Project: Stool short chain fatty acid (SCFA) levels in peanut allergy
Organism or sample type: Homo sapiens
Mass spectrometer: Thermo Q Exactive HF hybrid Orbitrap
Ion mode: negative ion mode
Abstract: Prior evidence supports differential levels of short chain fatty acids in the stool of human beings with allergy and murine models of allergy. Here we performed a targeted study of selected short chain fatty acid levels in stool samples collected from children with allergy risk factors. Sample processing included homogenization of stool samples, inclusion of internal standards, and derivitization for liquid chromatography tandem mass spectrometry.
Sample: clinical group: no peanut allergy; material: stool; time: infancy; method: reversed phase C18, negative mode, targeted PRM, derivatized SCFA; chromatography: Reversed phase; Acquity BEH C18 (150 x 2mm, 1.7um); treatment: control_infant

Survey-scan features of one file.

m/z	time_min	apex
361.7763	8.80	3.6e4
455.0960	8.81	7.2e4
231.0059	8.85	8.2e4
293.0067	8.88	1.6e5
262.9922	8.89	3.4e4
274.9962	8.90	4.9e4
294.9820	8.90	5.6e4
401.1217	8.92	6.7e4
228.9903	8.92	1.4e5
215.1285	8.96	1.9e5
266.1147	8.96	4.8e5
245.1604	9.10	7.4e5
281.1373	9.11	4.1e4
171.9799	9.11	2.0e5
244.1541	9.11	9.3e4
255.8220	9.12	4.2e4
247.0008	9.13	1.9e5
171.8310	9.13	5.7e4
453.2860	9.13	1.9e6
407.2804	9.13	6.6e5
443.2572	9.13	1.3e5
257.8191	9.13	4.1e4
167.8359	9.14	1.7e5
475.2678	9.14	1.7e5
209.8333	9.14	5.0e4
451.2705	9.15	4.0e4
171.8311	9.16	4.9e4
183.0040	9.17	2.0e5
299.0997	9.17	6.1e4
236.1038	9.17	2.4e6
272.0809	9.17	1.3e5
205.0089	9.20	4.6e4
307.0507	9.20	4.0e4
260.9967	9.21	3.3e4
241.0102	9.22	1.3e5
345.0569	9.22	9.1e4
335.1924	9.22	6.8e4
308.1562	9.23	1.7e6
246.1581	9.23	1.3e6
342.0511	9.23	4.0e5
363.0965	9.23	2.7e5
282.1344	9.23	1.0e5
370.0255	9.23	6.9e4
380.0543	9.23	6.4e4
304.9867	9.23	4.3e4
337.0571	9.23	4.2e4
315.0274	9.23	3.9e4
284.1314	9.23	3.9e4
306.9192	9.23	3.5e4
245.1601	9.24	1.3e8
281.1371	9.24	1.1e7
291.1661	9.24	2.3e6
491.3285	9.24	1.0e6
282.1280	9.24	5.1e5
390.0832	9.24	2.4e5
359.1536	9.24	2.1e5
341.0041	9.24	1.7e5
347.0856	9.24	1.4e5
343.1374	9.24	7.8e4
223.0196	9.24	7.7e4
229.1653	9.24	6.6e4
489.3159	9.24	6.1e4
352.0801	9.24	5.4e4
349.0812	9.24	5.1e4
354.0785	9.24	4.9e4
250.9948	9.24	4.0e4
262.9920	9.24	3.9e4
244.1543	9.24	1.7e7
280.1309	9.24	1.4e6
313.1481	9.24	3.5e5
290.1598	9.24	3.1e5
242.1764	9.24	2.8e5
490.3223	9.24	2.7e5
458.0707	9.24	1.7e5
343.1280	9.24	9.1e4
312.1418	9.24	5.3e4
221.0039	9.24	4.9e4
303.0272	9.24	4.6e4
343.0426	9.24	4.4e4
333.1767	9.24	4.1e4
389.0769	9.24	4.1e4
292.1631	9.24	3.6e4
351.0285	9.24	3.5e4
243.1481	9.25	2.2e6
307.1499	9.25	2.5e5
279.1246	9.25	1.6e5
326.9885	9.25	1.2e5
343.0593	9.25	1.1e5
368.9991	9.25	6.9e4
346.0464	9.25	6.7e4
337.0130	9.25	5.4e4
372.0224	9.25	4.2e4
242.1419	9.26	3.4e5
341.0449	9.26	6.9e4
336.9930	9.26	4.2e4
362.0903	9.26	4.2e4
306.1437	9.26	3.8e4
451.2703	9.27	1.6e5
405.2646	9.27	1.0e5
223.0973	9.27	4.4e4
241.1356	9.27	3.4e4
237.0353	9.27	3.7e4
289.0118	9.28	4.6e4
230.7660	9.28	3.7e4
232.7637	9.29	4.1e4
299.0996	9.30	4.0e4
236.1038	9.30	1.6e6
272.0808	9.30	9.6e4
171.8309	9.32	4.6e4
207.8363	9.33	1.1e5
209.8333	9.33	3.8e4
275.9186	9.33	5.0e4
409.0904	9.34	4.1e4
217.8651	9.34	3.8e4
215.9298	9.35	3.6e4
171.8309	9.36	4.9e4
167.8358	9.37	1.4e5
205.8392	9.37	1.2e5
255.8220	9.37	3.6e4
257.8191	9.37	3.4e4
367.0563	9.38	5.7e4
331.0797	9.38	4.8e5
377.0852	9.38	6.0e4
394.0753	9.39	4.1e4
169.8328	9.39	1.2e5
171.8310	9.41	4.5e4
459.1273	9.42	3.8e4
427.1008	9.43	7.6e5
171.8311	9.43	4.1e4
300.0990	9.43	6.0e4
463.0778	9.43	3.7e4
495.0885	9.44	3.3e4
239.0546	9.45	8.4e4
278.9908	9.46	5.5e4
255.0260	9.47	7.3e4
351.0086	9.48	6.5e4
297.1283	9.48	1.7e5
452.0330	9.48	1.6e5
341.0480	9.48	1.5e5
339.0193	9.48	7.9e4
300.9917	9.48	4.7e4
481.1411	9.48	3.8e4
285.1284	9.49	2.5e6
336.0137	9.49	4.8e5
307.1104	9.49	3.4e5
384.0456	9.49	3.1e5
337.0218	9.49	1.3e5
340.0087	9.49	6.7e4
337.1000	9.49	6.5e4
223.1277	9.49	6.1e4
327.1390	9.49	4.6e4
331.0192	9.49	4.6e4
378.9185	9.49	4.0e4
363.0286	9.49	3.6e4
433.0117	9.49	3.3e4
239.1226	9.50	1.4e8
275.0997	9.50	1.2e7
302.1186	9.50	1.7e6
240.1200	9.50	1.4e6
479.2532	9.50	1.4e6
357.0589	9.50	2.6e5
353.1159	9.50	2.4e5
374.0167	9.50	7.3e4
276.0968	9.51	1.1e5
337.0905	9.51	8.2e4
346.0423	9.51	8.0e4
363.9880	9.51	6.3e4
343.0435	9.51	5.6e4
329.1547	9.51	5.4e4
365.9847	9.51	4.2e4
238.1168	9.52	6.2e5
358.9949	9.52	1.1e5
232.9853	9.52	4.8e4
236.1042	9.52	4.6e5
274.0934	9.52	6.1e4
354.1193	9.52	3.8e4
272.0808	9.52	3.7e4
348.0406	9.52	3.6e4
226.9110	9.53	4.2e4
329.2334	9.54	3.9e4
256.0726	9.55	1.0e5
232.7637	9.55	3.7e4
230.7661	9.55	3.3e4
171.8310	9.60	4.3e4
250.9267	9.62	1.1e5
171.8310	9.62	4.5e4
371.0005	9.63	6.6e4
279.0073	9.65	1.3e5
318.0924	9.67	3.7e4
171.8310	9.69	4.9e4
307.0223	9.70	5.1e4
192.0409	9.73	5.4e4
171.8310	9.75	4.5e4
222.0517	9.77	5.3e4
475.2679	9.78	4.1e4
453.2861	9.79	4.7e5
407.2804	9.79	1.8e5
248.9963	9.80	3.5e4
171.9799	9.81	3.8e5
246.9810	9.83	1.4e5
